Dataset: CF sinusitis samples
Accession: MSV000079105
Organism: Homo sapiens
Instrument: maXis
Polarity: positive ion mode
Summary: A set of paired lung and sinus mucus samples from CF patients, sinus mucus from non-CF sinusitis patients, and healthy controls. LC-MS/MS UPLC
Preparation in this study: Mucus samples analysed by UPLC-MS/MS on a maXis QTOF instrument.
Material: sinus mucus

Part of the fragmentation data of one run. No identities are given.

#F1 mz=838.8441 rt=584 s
430.9174 100
226.9529 48
362.9290 47
498.8952 42
603.7710 30
780.5384 26
648.8284 25
624.2807 23
566.8841 22
270.9633 21

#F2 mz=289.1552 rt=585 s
247.1252 100
158.0912 87
199.1021 87
202.0815 80
200.9232 76
159.0912 71
262.1419 69
125.0302 65
276.1642 62
175.0617 56

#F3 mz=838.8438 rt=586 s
430.9138 100
226.9515 68
362.9279 46
566.9001 44
184.0771 38
835.5662 25
286.2191 25
431.9336 24
498.9095 24
582.8204 24

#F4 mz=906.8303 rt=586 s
498.9048 100
430.9164 94
184.0706 79
227.9552 70
226.9527 58
362.9318 53
724.9363 44
494.9256 42
383.8395 40
764.7295 40

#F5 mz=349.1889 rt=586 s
349.1863 100
221.1113 25
198.0252 24
168.0990 3

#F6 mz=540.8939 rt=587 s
200.9526 100
270.9863 23
502.5034 15
135.0074 15
302.1312 15
129.9853 14
228.9719 14
341.9080 13
226.9528 12
165.0501 12

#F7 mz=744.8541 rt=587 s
184.0744 100
200.9523 38
270.9819 36
336.9327 35
605.5543 34
603.5425 31
226.9514 23
265.9532 23
234.0897 22
146.9828 21

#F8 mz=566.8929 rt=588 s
226.9535 100
158.9659 38
390.8585 12
227.9562 11
277.9331 10
548.2837 9
466.5305 7
104.1156 7
228.0002 6
165.0987 6

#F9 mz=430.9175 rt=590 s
158.9652 100
300.8871 30
226.9593 30
311.2977 19
372.1621 16
90.9749 13
322.8716 12
390.8703 11
429.1682 11
104.9948 10

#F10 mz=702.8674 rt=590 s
226.9541 100
294.9390 24
264.2697 22
158.9651 19
362.9287 18
265.2705 16
227.9582 15
216.9319 12
430.9085 10
432.8537 10

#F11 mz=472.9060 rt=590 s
200.9522 100
135.0041 88
408.4510 48
441.2707 47
172.1145 46
253.1497 44
471.3426 43
140.1443 40
364.1811 37
411.2391 37

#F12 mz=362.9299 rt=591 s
158.9667 100
346.2123 30
93.0713 30
251.9889 28
90.9884 24
226.9486 22
240.9169 19
357.9866 18
159.0435 14
359.1134 13

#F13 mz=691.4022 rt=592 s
691.3926 100
689.5355 78
466.5349 71
226.9562 58
499.8168 54
595.3940 52
251.1177 51
227.1986 49
216.9221 47
218.9238 47

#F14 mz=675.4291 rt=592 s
200.9538 100
226.9539 53
265.9649 52
675.4281 34
184.0735 34
466.5313 26
336.9318 26
146.9852 20
294.9462 20
270.9764 19

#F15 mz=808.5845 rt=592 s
208.0012 100
749.5031 76
184.0747 65
808.5873 63
146.9828 51
721.4613 44
362.9343 44
557.3333 41
695.7694 40
605.2928 40

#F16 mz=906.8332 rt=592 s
430.9157 100
362.9267 59
226.9518 48
273.1956 41
498.9058 39
123.9465 38
780.5643 38
294.9513 36
876.7337 35
617.5314 34

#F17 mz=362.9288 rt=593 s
158.9649 100
90.9770 68
280.0107 43
167.1456 41
287.1626 41
300.8837 39
335.1266 36
226.9497 35
345.2354 34
361.3760 31

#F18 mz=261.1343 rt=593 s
188.0727 100
175.0630 86
261.1322 65
245.1280 57
104.0507 49
176.0664 44
194.1043 44
246.1188 42
258.1231 38
245.0958 27

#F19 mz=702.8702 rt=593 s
226.9533 100
264.2681 51
158.9628 24
520.5087 20
362.9268 20
430.9081 18
502.4861 13
252.2648 13
466.5478 11
505.5058 11

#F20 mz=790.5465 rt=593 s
184.0784 100
723.5726 80
722.5537 71
226.9566 62
733.5052 53
123.0420 41
200.9429 40
362.9364 40
724.5702 40
139.1447 40

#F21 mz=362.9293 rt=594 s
158.9646 100
90.9799 64
226.9503 46
282.2799 32
113.0584 32
282.0692 31
97.0823 27
227.2616 25
295.0607 25
282.8820 24

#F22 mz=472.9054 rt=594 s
135.0024 100
251.0830 92
158.9632 86
236.0762 84
132.9889 82
200.9596 79
90.9808 77
202.9538 77
129.9875 64
412.8389 64

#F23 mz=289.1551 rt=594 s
222.9202 100
175.0652 61
147.0625 51
261.1600 51
147.1035 49
168.9671 49
276.1670 49
265.0403 47
126.0001 43
143.0881 41

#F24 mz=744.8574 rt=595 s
158.9632 100
336.9296 95
294.9400 62
226.9533 61
404.9239 49
184.0733 49
434.8808 44
200.9552 39
604.5324 38
603.5358 34

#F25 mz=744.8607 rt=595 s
184.0747 100
200.9532 88
362.9242 69
336.9341 45
605.5528 38
226.9553 35
506.8849 25
562.8157 24
232.9006 24
319.2592 24

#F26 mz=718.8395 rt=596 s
226.9570 100
158.9649 45
270.9804 38
200.9542 36
184.0739 35
330.8883 35
398.8832 32
444.8860 29
315.0204 26
309.9929 25

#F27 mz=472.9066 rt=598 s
200.9516 100
471.3365 49
467.4036 46
230.9336 35
420.8517 35
197.0825 35
256.0522 34
226.9593 34
429.2795 34
463.8692 34

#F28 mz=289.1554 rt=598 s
175.0652 100
108.9176 45
221.9970 40
190.1568 36
190.0827 34
263.1482 34
269.0699 32
272.1473 31
121.9648 28
137.0981 28

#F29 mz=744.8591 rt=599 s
226.9535 100
184.0732 73
265.9651 64
404.9125 57
605.5509 43
336.9260 41
472.9187 41
270.9772 34
576.9449 33
150.1265 32

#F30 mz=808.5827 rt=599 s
226.9508 100
207.9993 69
748.4987 67
808.5914 66
404.9192 52
749.5153 49
123.0420 43
526.2849 43
806.9478 43
514.8829 39

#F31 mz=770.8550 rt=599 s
226.9513 100
184.0733 51
362.9312 51
430.9190 35
158.9641 32
294.9449 24
227.9567 22
721.5002 20
498.9059 15
599.4850 14

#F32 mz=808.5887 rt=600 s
226.9518 100
184.0723 63
808.5870 62
806.5695 59
806.5931 46
747.4883 44
651.2843 42
265.9640 41
806.5574 38
146.9828 36

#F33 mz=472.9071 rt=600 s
200.9508 100
135.0033 76
129.9898 68
130.9992 38
205.0858 37
268.1305 35
471.3260 35
163.0745 34
116.0533 32
465.2547 28

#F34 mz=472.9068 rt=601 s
200.9585 100
471.3183 77
226.9569 72
215.1825 69
345.8458 63
172.1249 61
282.9122 61
135.0042 60
240.9163 60
370.2219 56

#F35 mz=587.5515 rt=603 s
587.5498 100
390.8625 28
244.9820 25
584.3765 25
123.0442 25
585.4679 25
200.9521 22
158.9719 21
237.1078 21
210.0202 20

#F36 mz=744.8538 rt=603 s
184.0770 100
226.9546 85
336.9270 67
200.9515 61
458.8421 57
265.9656 47
545.2867 42
274.1735 37
270.9743 37
606.5715 36

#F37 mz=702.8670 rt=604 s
226.9520 100
362.9290 34
294.9427 25
227.9522 17
158.9657 15
430.9246 13
363.9343 13
365.2225 12
135.0066 11
151.1451 10

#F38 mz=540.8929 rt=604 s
200.9535 100
135.0055 37
265.9665 35
538.5925 21
473.0874 20
418.1166 20
538.5226 17
425.0469 17
141.1639 17
482.5099 16

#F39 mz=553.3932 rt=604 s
313.1797 100
550.6317 64
551.6292 58
551.3527 54
265.9644 53
315.1795 51
216.9282 49
492.5509 47
167.0736 41
336.9178 36

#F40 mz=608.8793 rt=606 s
200.9533 100
226.9521 29
284.3165 13
271.9832 12
412.8672 12
336.9230 12
378.9113 11
357.0759 11
605.4348 11
338.9666 10

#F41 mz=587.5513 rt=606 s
587.5531 100
249.1693 22
585.3802 21
390.8782 20
397.3181 17
366.9170 16
134.9996 16
350.1711 15
362.9250 15
247.1284 14

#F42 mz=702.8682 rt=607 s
226.9526 100
158.9641 13
362.9310 11
294.9341 11
430.9084 9
227.9570 7
200.9525 7
130.9924 6
296.9508 6
363.9456 5

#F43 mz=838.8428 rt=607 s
430.9204 100
362.9304 82
226.9517 76
294.9442 52
498.9093 25
780.5698 25
379.9270 24
192.1903 22
431.9090 21
276.9387 20

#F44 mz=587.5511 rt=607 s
587.5514 100
158.9607 29
90.9818 27
265.0694 18
158.8051 16
137.0585 15
178.9380 15
322.2845 14
585.3258 14
312.9397 13

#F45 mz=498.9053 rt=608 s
158.9646 100
226.9543 31
90.9779 11
497.2616 10
116.0640 7
366.9006 7
159.9659 6
300.8871 6
390.8546 6
281.2877 6

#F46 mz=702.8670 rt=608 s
226.9528 100
362.9266 31
158.9650 17
294.9393 12
228.9539 10
565.1221 7
336.9178 7
137.1308 7
135.0024 7
523.5217 7

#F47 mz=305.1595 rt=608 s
212.2342 100
305.1616 80
91.0523 76
290.1754 70
263.1514 48
286.1618 41
92.0546 39
262.1419 38
276.1741 35
214.0163 32

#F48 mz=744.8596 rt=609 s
336.9310 100
184.0767 71
200.9575 55
404.9269 43
226.9488 42
265.9626 27
456.4196 19
294.9445 18
402.9432 18
124.9968 16

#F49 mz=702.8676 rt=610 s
226.9540 100
362.9318 16
158.9674 10
227.9566 9
200.9458 9
150.1314 7
294.9414 7
242.9259 7
378.2646 6
141.1284 6

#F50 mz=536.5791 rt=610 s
536.5787 100
129.9870 32
219.2125 17
265.9654 16
240.2007 16
380.3305 15
253.1053 14
322.8645 13
392.8441 13
158.9637 13

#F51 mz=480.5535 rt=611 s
480.5569 100
140.9607 13
162.9424 13
228.2768 12
213.0101 12
158.9607 11
296.9200 11
413.2798 11
230.9336 10
224.1282 10

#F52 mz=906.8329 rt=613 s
430.9111 100
498.9041 61
226.9533 55
566.8893 44
362.9276 39
723.7419 35
200.9514 35
253.1117 31
284.0548 30
792.2261 28

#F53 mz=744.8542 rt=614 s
200.9520 100
336.9281 73
226.9487 66
129.9853 44
548.7637 41
568.2774 41
453.1812 40
137.0609 40
532.4757 40
353.2652 39

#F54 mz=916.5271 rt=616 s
780.5522 100
778.5781 49
781.5469 38
158.9680 30
719.8494 29
202.9595 28
336.9369 28
226.9502 27
641.8514 27
404.9072 26

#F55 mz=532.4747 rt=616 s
532.4736 100
529.4859 24
530.4234 23
189.0278 20
322.8752 20
183.0613 19
218.9591 19
354.8718 19
200.9555 18
234.9888 18

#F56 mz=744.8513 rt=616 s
336.9275 100
184.0726 77
265.9652 69
270.9798 59
226.9572 58
667.2418 49
362.9260 48
603.5380 46
308.3097 45
200.9544 43

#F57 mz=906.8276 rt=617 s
362.9280 100
498.9042 91
430.9153 83
184.0746 47
566.8898 47
473.0787 34
363.9237 33
135.0020 31
226.9552 31
447.8966 30

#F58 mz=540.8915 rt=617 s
200.9536 100
226.9483 36
201.9570 33
397.1753 30
221.9703 29
292.1995 27
270.9781 25
533.0499 25
132.9849 24
135.0049 24

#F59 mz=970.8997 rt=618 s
703.4561 100
634.8818 75
704.4587 59
566.8949 54
387.0160 51
888.8319 51
295.1325 49
363.9380 46
886.7565 46
106.9513 44

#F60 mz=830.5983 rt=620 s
150.1280 100
226.9549 20
151.1300 20
184.0739 10
626.8243 10
406.9762 9
420.9016 9
422.8810 9
532.8845 9
147.0938 8

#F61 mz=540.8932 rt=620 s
200.9517 100
300.2937 31
226.9500 29
227.9633 22
198.9561 22
538.5771 22
539.3657 21
282.3199 20
184.0617 19
254.2782 18

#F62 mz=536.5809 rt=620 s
536.5821 100
158.9638 28
262.2507 19
265.9658 17
135.0251 15
197.9801 13
128.9537 13
267.9741 13
266.9618 12
252.2638 12

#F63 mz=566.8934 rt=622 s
226.9545 100
158.9656 69
282.3128 10
282.2765 9
371.1492 8
288.1989 8
90.9770 8
308.2608 8
564.6207 8
277.1440 8

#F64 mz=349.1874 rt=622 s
349.1876 100
129.9898 56
230.0604 44
283.0963 44
106.9513 43
347.2129 34
347.2722 19
165.1268 11

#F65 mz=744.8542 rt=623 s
336.9310 100
226.9534 71
265.9691 53
200.9517 34
270.9772 32
158.9599 31
471.2106 29
171.1029 27
338.9505 27
404.9207 26

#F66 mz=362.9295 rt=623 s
158.9651 100
230.0586 55
90.9774 40
163.0745 32
305.1692 28
212.0411 26
344.2340 26
192.0221 24
176.9787 24
179.0685 24

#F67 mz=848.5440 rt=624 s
780.5624 100
781.5574 76
226.9503 64
218.9267 34
312.1551 34
296.0118 33
526.8557 31
262.9449 30
597.4888 30
200.9655 29

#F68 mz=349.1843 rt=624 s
349.1892 100
129.9853 33
165.0884 24
259.0352 23
347.6840 7
237.7917 3

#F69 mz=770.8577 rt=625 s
226.9530 100
362.9291 44
294.9424 39
184.0745 31
430.9158 30
158.9651 29
573.3557 17
123.0486 14
703.4894 14
557.8973 14

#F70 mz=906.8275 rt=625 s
226.9517 100
430.9172 43
498.9170 28
638.7895 21
566.8896 18
634.8850 18
780.5470 16
362.9284 15
438.1991 15
904.7626 15

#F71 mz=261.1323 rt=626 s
175.0636 100
176.0596 64
189.0688 39
147.0673 38
205.1314 37
158.0636 36
146.0650 35
188.0731 32
248.1368 31
246.1063 24

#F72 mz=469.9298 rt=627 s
129.9874 100
200.9545 33
467.5397 33
358.1598 29
226.9437 25
95.0847 24
186.1330 24
265.9579 24
143.0048 22
223.0955 21

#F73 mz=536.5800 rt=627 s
536.5784 100
158.9649 54
265.9666 52
129.9896 36
226.9485 34
221.9762 30
153.0571 26
297.3007 26
262.8642 25
197.9768 25

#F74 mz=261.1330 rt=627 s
175.0639 100
188.0783 34
123.0928 31
259.1313 30
159.0661 26
189.0688 25
146.0626 23
162.1228 23
218.0677 22
176.0638 19

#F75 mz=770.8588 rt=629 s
226.9523 100
362.9327 41
430.9163 34
184.0750 13
294.9395 11
736.4272 10
357.1699 10
228.9508 9
158.9692 9
364.9284 8

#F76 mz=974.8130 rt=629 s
566.9034 100
430.9146 79
702.8614 60
498.9074 58
129.9853 53
362.9291 53
158.9607 52
343.1161 44
270.9895 37
431.9290 35

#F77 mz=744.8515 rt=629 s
200.9525 100
226.9549 65
184.0739 55
404.9142 55
270.9723 36
742.8370 35
362.9301 24
135.0089 24
605.5573 24
241.9962 23

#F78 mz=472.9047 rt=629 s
200.9535 100
135.0032 41
129.9875 19
197.9804 15
226.9518 14
267.9643 14
432.8910 13
251.0862 13
166.0975 13
387.2118 12

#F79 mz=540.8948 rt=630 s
200.9532 100
135.0043 40
270.9799 31
129.9907 31
197.9888 22
322.8644 20
460.8479 18
537.5859 18
158.9610 17
507.3107 16

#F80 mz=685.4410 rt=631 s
685.4335 100
683.4315 54
150.1309 44
174.9432 43
151.1353 36
540.7788 36
226.9577 31
306.1086 27
271.1075 26
276.9352 25

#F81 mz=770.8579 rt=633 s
226.9530 100
362.9316 44
430.9179 32
184.0762 20
294.9376 16
363.9292 15
158.9673 10
379.9192 9
281.9389 9
567.8220 8

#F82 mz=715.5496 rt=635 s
647.5653 100
648.5690 56
649.5620 44
226.9566 26
310.9221 24
286.9502 19
372.1198 19
362.9288 18
252.8806 15
380.9479 15

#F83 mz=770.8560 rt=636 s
226.9530 100
362.9272 61
294.9417 54
184.0741 22
701.3820 20
628.7990 18
146.9804 18
158.9651 16
768.6365 16
430.9207 16

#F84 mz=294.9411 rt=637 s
275.1531 100
191.1571 57
122.0330 55
158.9644 50
132.0857 40
159.1113 18
186.0869 9

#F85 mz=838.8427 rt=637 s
226.9521 100
430.9147 69
498.9030 30
362.9322 22
216.9254 19
298.1077 14
228.9667 13
129.9898 13
499.9191 13
500.9431 12

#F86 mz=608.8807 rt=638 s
200.9539 100
158.9662 33
226.9512 18
606.4177 15
201.9683 15
311.3293 14
135.0019 14
107.9663 13
129.9943 13
283.2589 13

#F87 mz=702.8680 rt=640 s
226.9544 100
362.9317 29
158.9661 21
227.9574 15
294.9407 11
363.9445 9
129.9853 8
365.0323 8
285.1225 8
243.9445 7

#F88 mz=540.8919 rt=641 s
200.9564 100
135.0012 25
197.9748 19
310.1050 18
295.1599 16
130.9901 16
158.9672 16
201.9570 15
282.3099 15
395.9110 14

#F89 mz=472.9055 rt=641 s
200.9524 100
265.9669 39
129.9892 28
135.0046 24
158.9657 22
134.0210 21
226.9496 20
253.1022 19
268.9752 19
130.9878 18

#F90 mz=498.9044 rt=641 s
158.9659 100
226.9531 69
483.3059 23
90.9781 21
165.0577 16
265.9644 16
431.1990 13
189.1673 13
479.2542 13
121.0610 12

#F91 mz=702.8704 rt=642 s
226.9539 100
362.9296 35
294.9414 24
158.9668 20
227.9566 15
430.9118 11
326.9612 10
120.0841 9
363.9390 9
136.1072 8

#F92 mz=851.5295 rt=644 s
226.9523 100
158.9632 34
647.5613 32
582.8973 29
781.5541 27
624.8278 20
282.9456 19
378.9119 18
449.0978 18
162.0139 17

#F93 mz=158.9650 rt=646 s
146.0853 100
145.0771 80
131.0584 59
142.0663 52
119.0700 46
157.0843 37
120.0776 32
115.0521 28

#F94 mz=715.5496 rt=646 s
647.5659 100
648.5679 27
226.9517 17
649.5704 8
362.9193 7
329.2407 7
443.9713 6
712.1595 6
398.8786 5
265.9683 5

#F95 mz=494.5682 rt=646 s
494.5688 100
332.8896 5
269.3016 5
197.9664 5
491.7032 5
218.9208 5
213.0827 4
241.9187 4
271.3213 4
349.8992 4

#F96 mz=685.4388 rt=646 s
685.4453 100
226.9533 46
430.9139 38
107.9725 34
230.9215 31
376.8956 29
259.8911 28
310.1295 27
265.9644 27
621.4892 27

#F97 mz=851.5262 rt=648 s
158.9654 100
226.9532 60
780.5587 29
647.5498 20
443.9335 19
624.8214 15
136.1119 14
362.9259 14
557.8126 14
721.4843 13

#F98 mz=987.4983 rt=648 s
226.9534 100
362.9307 22
158.9653 14
647.5638 11
782.5592 10
228.9629 10
294.9377 10
702.8743 7
272.9818 7
634.7367 7

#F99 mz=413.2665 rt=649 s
150.1282 100
172.1171 30
150.1631 30
219.8612 29
317.8809 27
146.1179 25
367.1342 20
301.1461 20
411.3441 18
358.1259 17

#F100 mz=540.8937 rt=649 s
200.9536 100
336.9301 64
270.9815 64
226.9503 53
158.9607 41
265.9644 36
337.9268 35
135.0035 33
472.9142 29
268.9378 28
